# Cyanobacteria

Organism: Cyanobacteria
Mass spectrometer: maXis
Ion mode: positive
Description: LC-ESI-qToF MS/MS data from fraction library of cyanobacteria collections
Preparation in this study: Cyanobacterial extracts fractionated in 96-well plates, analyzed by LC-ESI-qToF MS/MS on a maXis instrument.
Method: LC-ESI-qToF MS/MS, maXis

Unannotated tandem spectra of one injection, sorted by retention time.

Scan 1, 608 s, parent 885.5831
{"mass_to_charge": [226.953,301.136,410.472,413.265,414.270,495.299,496.302,497.304,821.589,885.576],
 "I": [6,4,10,43,20,100,33,8,6,6]}

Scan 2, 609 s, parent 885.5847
{"mass_to_charge": [226.946,301.143,413.268,414.271,494.558,495.299,496.303,497.305,513.299,814.564],
 "I": [3,5,28,11,4,100,32,8,4,3]}

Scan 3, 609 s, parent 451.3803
{"mass_to_charge": [160.981,197.003,198.125,227.966,261.130,396.814,412.333,413.268,414.262,451.378],
 "I": [7,8,11,8,8,7,9,68,10,100]}

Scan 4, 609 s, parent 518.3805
{"mass_to_charge": [249.067,270.321,305.130,361.192,362.192,417.253,451.377,473.319,474.324,475.325],
 "I": [48,24,57,76,37,23,45,100,54,23]}

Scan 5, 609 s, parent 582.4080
{"mass_to_charge": [226.953,308.891,314.847,331.159,352.177,413.255,556.545,579.355,579.406,582.402],
 "I": [10,12,11,11,11,14,16,13,11,100]}

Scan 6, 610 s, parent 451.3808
{"mass_to_charge": [139.153,244.921,337.817,361.860,386.953,413.266,415.252,436.418,449.275,451.376],
 "I": [4,4,4,4,4,52,5,6,7,100]}

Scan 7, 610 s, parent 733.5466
{"mass_to_charge": [134.020,158.966,187.019,226.949,381.305,457.151,502.526,712.767,730.498,733.538],
 "I": [7,7,9,14,8,8,8,9,7,100]}

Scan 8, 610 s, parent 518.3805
{"mass_to_charge": [270.310,305.133,306.137,361.196,362.191,451.370,473.321,474.314,515.365,518.381],
 "I": [17,33,26,100,33,36,83,40,17,22]}

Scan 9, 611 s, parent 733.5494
{"mass_to_charge": [69.979,226.954,320.868,361.183,430.925,618.087,656.028,731.428,731.474,733.539],
 "I": [7,10,9,8,7,7,7,8,7,100]}

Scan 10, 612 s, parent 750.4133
{"mass_to_charge": [184.075,413.265,455.094,694.349,709.377,710.382,711.377,712.382,747.846,748.869],
 "I": [11,38,14,12,100,48,43,30,12,11]}

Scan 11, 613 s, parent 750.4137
{"mass_to_charge": [125.939,233.055,320.867,412.184,516.040,709.383,710.385,711.378,712.380,713.387],
 "I": [7,6,6,6,6,100,26,41,22,9]}

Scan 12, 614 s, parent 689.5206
{"mass_to_charge": [152.071,179.105,199.141,226.956,352.345,367.260,389.105,659.928,686.439,689.514],
 "I": [5,5,5,9,5,5,5,7,11,100]}

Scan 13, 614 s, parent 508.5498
{"mass_to_charge": [184.899,226.950,235.208,255.809,256.260,284.299,298.760,439.145,506.538,508.543],
 "I": [11,15,11,11,16,15,11,12,11,100]}

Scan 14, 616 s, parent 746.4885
{"mass_to_charge": [226.943,293.211,362.194,377.228,476.259,606.370,709.378,710.377,711.371,746.480],
 "I": [13,12,16,12,26,12,85,18,14,100]}

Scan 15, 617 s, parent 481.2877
{"mass_to_charge": [172.119,240.262,254.287,365.808,415.155,416.783,479.185,479.277,479.359,481.283],
 "I": [5,4,5,5,5,6,7,5,6,100]}

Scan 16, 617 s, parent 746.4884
{"mass_to_charge": [226.952,362.192,367.189,476.262,477.265,694.349,709.379,710.382,711.370,746.482],
 "I": [15,41,14,46,18,13,100,33,15,85]}

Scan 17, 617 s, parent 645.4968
{"mass_to_charge": [90.975,126.017,158.967,226.951,311.073,369.185,572.466,612.424,642.411,645.487],
 "I": [8,7,9,11,8,7,8,9,8,100]}

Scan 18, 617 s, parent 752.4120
{"mass_to_charge": [226.949,481.291,693.331,709.379,710.382,711.382,712.379,713.402,715.394,748.492],
 "I": [11,12,12,92,65,100,23,14,11,20]}

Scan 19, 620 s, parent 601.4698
{"mass_to_charge": [147.050,155.085,158.965,226.956,252.883,362.929,505.332,541.803,570.430,601.467],
 "I": [12,11,24,40,11,13,11,11,11,100]}

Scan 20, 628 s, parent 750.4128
{"mass_to_charge": [226.952,693.354,709.380,710.383,711.379,712.378,750.410],
 "I": [4,4,100,53,53,28,4]}

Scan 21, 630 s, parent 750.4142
{"mass_to_charge": [226.948,693.348,709.379,710.385,711.379,712.384,713.385],
 "I": [4,4,100,52,56,16,6]}

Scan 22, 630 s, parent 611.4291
{"mass_to_charge": [96.082,201.947,226.954,294.930,337.978,356.422,472.897,609.385,609.475,611.424],
 "I": [5,5,6,5,5,5,5,5,5,100]}

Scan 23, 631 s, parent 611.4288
{"mass_to_charge": [226.952,252.875,272.196,301.224,430.237,509.348,542.326,608.939,609.453,611.422],
 "I": [3,4,3,5,3,3,3,4,4,100]}

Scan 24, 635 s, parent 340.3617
{"mass_to_charge": [177.095,212.806,235.062,243.059,252.241,273.185,287.054,308.663,338.339,340.357],
 "I": [4,4,4,4,4,4,4,3,10,100]}

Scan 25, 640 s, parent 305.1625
{"mass_to_charge": [153.049,165.049,181.956,195.131,238.909,248.899,273.179,303.144,303.194,305.159],
 "I": [6,6,6,6,7,8,7,11,7,100]}

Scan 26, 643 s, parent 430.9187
{"mass_to_charge": [67.993,158.963,226.953,252.879,294.947,320.864,362.929,388.866,429.282,429.317],
 "I": [8,7,100,13,13,13,10,8,9,24]}

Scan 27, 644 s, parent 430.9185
{"mass_to_charge": [158.963,226.953,227.962,237.175,252.874,362.922,412.184,428.311,428.402,429.317],
 "I": [31,100,9,5,8,9,6,5,5,16]}

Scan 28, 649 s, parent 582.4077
{"mass_to_charge": [174.946,213.129,214.158,255.294,492.542,534.062,545.417,546.428,579.363,580.398],
 "I": [35,35,41,43,39,40,100,53,38,37]}

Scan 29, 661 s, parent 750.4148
{"mass_to_charge": [693.348,709.380,710.384,711.380,712.379,713.383],
 "I": [3,100,43,47,16,5]}

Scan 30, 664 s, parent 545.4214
{"mass_to_charge": [175.960,183.042,184.891,226.955,270.967,308.296,481.263,542.418,543.405,545.419],
 "I": [10,10,13,14,11,10,11,13,34,100]}
